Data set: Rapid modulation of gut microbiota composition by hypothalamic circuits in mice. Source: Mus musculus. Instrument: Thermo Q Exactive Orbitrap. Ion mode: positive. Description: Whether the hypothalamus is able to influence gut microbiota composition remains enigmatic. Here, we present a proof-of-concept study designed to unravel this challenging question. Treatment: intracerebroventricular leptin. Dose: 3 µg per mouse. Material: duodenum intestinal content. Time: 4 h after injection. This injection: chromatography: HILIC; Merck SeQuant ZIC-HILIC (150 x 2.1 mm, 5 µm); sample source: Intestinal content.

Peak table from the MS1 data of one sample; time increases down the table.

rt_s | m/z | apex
121 | 555.3486 | 8.4e4
121 | 502.2859 | 5.5e4
121 | 117.0738 | 5.1e4
125 | 190.1072 | 1.3e6
125 | 844.6860 | 1.1e6
125 | 444.2447 | 1.1e6
125 | 298.0964 | 7.9e5
125 | 311.0692 | 6.6e5
125 | 82.0481 | 6.5e5
125 | 497.3580 | 6.3e5
125 | 118.0498 | 5.9e5
125 | 461.2713 | 4.8e5
125 | 213.1232 | 4.6e5
125 | 172.0967 | 4.4e5
125 | 399.2235 | 3.6e5
125 | 480.3316 | 3.4e5
125 | 185.1284 | 3.3e5
125 | 466.3158 | 3.3e5
125 | 155.1178 | 3.2e5
125 | 123.0854 | 3.2e5
125 | 170.0810 | 2.7e5
125 | 164.0374 | 2.6e5
125 | 483.3428 | 2.4e5
125 | 320.1600 | 2.2e5
125 | 491.2510 | 1.8e5
125 | 343.1680 | 1.7e5
125 | 510.3278 | 1.5e5
125 | 669.4158 | 1.4e5
125 | 167.0736 | 1.3e5
125 | 842.6702 | 9.5e4
125 | 224.1278 | 4.9e4
125 | 109.0715 | 4.6e4
125 | 167.0895 | 3.7e4
128 | 144.9821 | 1.5e6
128 | 385.2440 | 1.4e6
128 | 183.1127 | 8.7e5
128 | 551.2855 | 5.9e5
128 | 342.2018 | 4.0e5
128 | 164.0738 | 3.8e5
128 | 790.6392 | 2.5e5
